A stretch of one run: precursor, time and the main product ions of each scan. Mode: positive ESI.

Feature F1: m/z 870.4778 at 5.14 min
{"data": {"136.078": 4.1,"169.134": 4.4,"197.130": 2.7,"244.133": 2.8,"340.166": 3.0,"409.249": 2.7,"605.948": 3.9,"853.964": 3.1,"861.467": 6.0,"862.465": 4.3,"862.982": 3.4,"863.484": 5.2,"864.962": 2.7,"870.472": 100.0}}

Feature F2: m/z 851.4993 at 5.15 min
{"data": {"70.067": 12.9,"86.098": 16.8,"169.135": 62.9,"183.150": 29.7,"197.129": 13.8,"211.145": 32.5,"231.173": 48.3,"324.232": 14.3,"338.137": 52.1,"409.212": 55.4,"437.207": 100.0,"438.210": 24.4,"441.311": 31.2,"550.291": 31.0}}

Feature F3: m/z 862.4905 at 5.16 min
{"data": {"101.070": 3.1,"110.072": 3.7,"136.078": 4.0,"169.135": 6.7,"197.129": 3.6,"211.147": 6.5,"230.116": 3.1,"231.172": 3.3,"338.137": 4.2,"437.204": 3.0,"741.954": 3.4,"812.459": 5.0,"812.957": 2.9,"862.488": 100.0}}

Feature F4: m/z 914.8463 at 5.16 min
{"data": {"226.121": 22.5,"227.105": 64.3,"249.130": 21.6,"326.174": 55.5,"340.165": 40.1,"453.250": 45.1,"455.269": 34.7,"475.226": 75.8,"583.330": 100.0,"584.332": 35.0,"635.354": 23.7,"638.362": 22.6,"653.369": 61.7,"654.370": 31.4}}

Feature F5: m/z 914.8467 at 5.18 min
{"data": {"226.120": 35.2,"227.104": 79.8,"249.129": 34.4,"326.172": 60.9,"340.164": 52.2,"342.183": 38.2,"453.250": 54.2,"455.263": 40.0,"475.227": 91.2,"583.327": 100.0,"584.332": 46.6,"638.355": 41.1,"653.365": 70.6,"654.365": 36.1}}

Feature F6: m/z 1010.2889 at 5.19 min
{"data": {"120.082": 15.5,"187.109": 20.1,"295.143": 20.6,"323.173": 34.1,"392.197": 64.5,"393.201": 14.7,"395.230": 20.0,"410.205": 44.4,"491.268": 30.2,"526.272": 23.8,"640.373": 100.0,"641.374": 30.8,"708.339": 19.3,"821.425": 23.7}}

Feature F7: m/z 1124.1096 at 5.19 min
{"data": {"199.108": 17.8,"227.104": 51.2,"296.198": 20.0,"326.173": 55.1,"342.183": 21.2,"455.269": 20.8,"475.226": 100.0,"476.230": 18.2,"583.327": 89.5,"584.332": 37.7,"638.356": 37.3,"728.402": 19.6,"1057.544": 35.7,"1058.548": 20.8}}

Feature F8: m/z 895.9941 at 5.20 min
{"data": {"120.080": 26.0,"166.060": 17.2,"234.125": 14.4,"251.152": 100.0,"252.153": 21.4,"295.144": 18.8,"323.174": 28.8,"364.237": 72.7,"365.246": 13.2,"392.196": 39.7,"410.207": 25.8,"491.266": 19.4,"640.376": 61.4,"888.160": 14.0}}

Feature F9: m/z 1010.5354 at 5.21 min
{"data": {"120.082": 36.4,"187.109": 20.2,"295.143": 20.6,"323.174": 49.4,"392.195": 63.7,"395.228": 24.4,"410.206": 36.3,"491.265": 34.6,"526.272": 24.8,"543.313": 15.3,"640.371": 100.0,"641.373": 33.4,"708.331": 16.5,"821.415": 17.9}}

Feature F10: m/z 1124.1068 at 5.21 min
{"data": {"227.104": 77.4,"296.199": 19.9,"326.174": 39.1,"342.183": 26.6,"455.267": 23.0,"475.225": 90.4,"476.229": 19.2,"537.307": 21.3,"583.327": 100.0,"584.329": 27.3,"638.356": 30.8,"728.396": 19.1,"1057.543": 42.7,"1058.542": 22.4}}

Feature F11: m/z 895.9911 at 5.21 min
{"data": {"120.082": 29.7,"166.062": 18.4,"223.156": 15.7,"251.151": 90.9,"252.155": 17.8,"296.160": 14.9,"323.172": 33.5,"364.236": 100.0,"365.235": 19.8,"392.194": 54.8,"410.206": 29.3,"491.267": 17.9,"640.372": 49.1,"641.371": 22.3}}

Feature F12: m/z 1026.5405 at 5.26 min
{"data": {"173.128": 28.1,"201.124": 80.4,"202.127": 9.6,"217.135": 10.0,"226.119": 10.9,"227.100": 10.3,"245.130": 8.8,"300.193": 100.0,"301.198": 13.8,"340.161": 18.9,"453.245": 17.2,"463.258": 20.9,"475.225": 21.4,"638.353": 9.8}}

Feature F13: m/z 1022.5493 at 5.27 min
{"data": {"173.130": 43.7,"201.124": 100.0,"202.124": 13.5,"227.105": 18.7,"296.201": 19.5,"300.193": 92.3,"301.191": 16.6,"326.172": 19.6,"340.163": 14.2,"453.249": 13.4,"463.254": 23.6,"475.227": 23.3,"583.322": 13.6,"638.350": 20.6}}

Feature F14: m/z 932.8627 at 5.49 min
{"data": {"136.075": 90.1,"169.133": 52.4,"197.128": 45.9,"231.170": 100.0,"258.109": 46.7,"292.130": 35.9,"441.306": 51.3,"539.296": 38.6,"667.847": 50.0,"668.346": 36.8,"688.348": 47.4,"801.438": 47.2,"914.513": 56.6,"915.515": 37.2}}

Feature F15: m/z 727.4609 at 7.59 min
{"data": {"727.459": 100.0}}

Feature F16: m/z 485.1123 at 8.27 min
{"data": {"485.113": 100.0}}

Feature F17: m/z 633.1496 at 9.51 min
{"data": {"223.066": 3.1,"224.067": 1.7,"225.059": 3.2,"299.061": 2.7,"301.055": 1.5,"355.068": 4.0,"356.069": 2.7,"357.068": 6.3,"358.063": 1.7,"359.024": 1.4,"633.151": 100.0}}

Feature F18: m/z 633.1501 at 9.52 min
{"data": {"223.064": 2.3,"225.056": 1.9,"226.043": 1.3,"285.008": 2.2,"287.005": 1.7,"299.062": 2.4,"300.062": 1.6,"301.059": 2.7,"355.069": 3.4,"356.068": 2.2,"357.068": 4.8,"358.069": 1.4,"373.100": 1.4,"633.149": 100.0}}

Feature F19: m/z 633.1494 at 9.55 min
{"data": {"301.061": 3.8,"355.078": 3.7,"357.067": 5.6,"633.150": 100.0}}

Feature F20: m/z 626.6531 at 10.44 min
{"data": {"190.902": 7.1,"415.976": 4.0,"477.998": 8.9,"478.994": 4.4,"541.006": 12.8,"558.018": 4.8,"559.012": 5.2,"622.928": 3.9,"623.031": 100.0,"624.034": 62.5,"625.050": 7.5}}

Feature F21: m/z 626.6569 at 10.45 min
{"data": {"190.902": 18.5,"289.942": 5.4,"331.962": 4.6,"395.952": 4.2,"416.981": 6.1,"476.995": 4.9,"478.993": 7.3,"541.012": 12.2,"542.010": 7.0,"559.023": 8.0,"622.023": 3.9,"623.029": 100.0,"624.034": 76.1,"625.039": 6.8}}

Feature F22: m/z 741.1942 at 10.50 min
{"data": {"149.045": 36.4,"167.056": 31.8,"225.043": 36.8,"239.094": 40.2,"281.053": 23.8,"285.012": 15.0,"299.061": 100.0,"300.066": 34.4,"344.976": 17.7,"355.072": 22.6,"359.030": 75.7,"360.028": 22.7,"415.038": 39.0,"429.088": 17.6}}

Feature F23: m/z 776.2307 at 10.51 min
{"data": {"223.064": 27.4,"225.039": 18.7,"281.050": 14.0,"284.815": 20.8,"285.009": 27.0,"299.062": 39.0,"300.061": 14.5,"355.070": 100.0,"356.070": 34.7,"357.068": 20.4,"359.028": 35.7,"360.027": 14.3,"361.020": 14.3,"371.103": 31.1}}

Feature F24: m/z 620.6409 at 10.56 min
{"data": {"289.944": 4.7,"331.954": 8.4,"351.961": 6.6,"353.954": 6.0,"393.971": 17.9,"413.979": 10.8,"415.972": 13.3,"455.988": 16.6,"457.982": 4.8,"475.993": 19.5,"477.989": 34.1,"540.007": 100.0,"541.009": 8.9,"558.016": 34.5}}

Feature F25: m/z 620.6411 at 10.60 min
{"data": {"289.942": 6.5,"331.954": 10.9,"351.961": 6.0,"353.956": 5.9,"393.971": 18.3,"413.978": 13.1,"415.973": 13.6,"455.987": 17.8,"457.982": 4.7,"475.993": 22.0,"477.990": 38.5,"540.007": 100.0,"541.011": 12.1,"558.017": 35.4}}

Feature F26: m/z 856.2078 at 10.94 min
{"data": {"190.902": 2.8,"223.061": 4.3,"224.066": 2.4,"287.010": 2.0,"299.063": 4.7,"300.068": 2.3,"355.063": 5.4,"356.069": 6.8,"357.067": 6.9,"358.066": 4.7,"373.097": 2.3,"374.095": 2.4,"430.089": 2.6,"856.208": 100.0}}

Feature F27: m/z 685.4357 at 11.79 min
{"data": {"629.469": 0.8,"670.781": 1.5,"671.114": 0.9,"683.447": 1.2,"685.436": 100.0}}

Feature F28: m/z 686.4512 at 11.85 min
{"data": {"603.455": 3.7,"629.485": 5.3,"630.474": 4.7,"670.783": 8.1,"671.120": 9.2,"671.452": 6.6,"686.450": 100.0}}

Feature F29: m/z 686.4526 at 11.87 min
{"data": {"80.949": 5.7,"216.919": 5.8,"226.953": 4.2,"615.582": 4.3,"629.477": 6.4,"686.453": 100.0}}

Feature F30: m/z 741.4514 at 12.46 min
{"data": {"327.256": 5.9,"349.236": 6.6,"377.269": 3.3,"495.441": 11.2,"496.450": 4.6,"517.423": 6.7,"605.476": 100.0,"606.479": 48.3,"607.478": 7.9}}

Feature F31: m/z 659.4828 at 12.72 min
{"data": {"90.977": 6.4,"514.227": 4.6,"591.493": 100.0,"592.500": 46.3,"593.510": 11.0,"594.510": 5.8}}

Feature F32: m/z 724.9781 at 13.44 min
{"data": {"582.017": 7.2,"602.012": 6.3,"637.946": 3.3,"681.918": 4.4,"681.957": 8.9,"683.948": 5.0,"701.961": 100.0,"702.968": 21.0,"703.960": 43.1,"704.960": 4.9,"711.954": 16.6,"713.967": 8.0,"724.984": 11.2}}

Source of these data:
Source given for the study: food metagenome
Mass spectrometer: maXis
Material: Cream_cheeses_NFS
Method: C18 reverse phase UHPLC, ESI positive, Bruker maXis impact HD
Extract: ethanol-water (19:1)
Setting: solid material, frozen
Data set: GFOP - Food - Beverage - Data set 1
MassIVE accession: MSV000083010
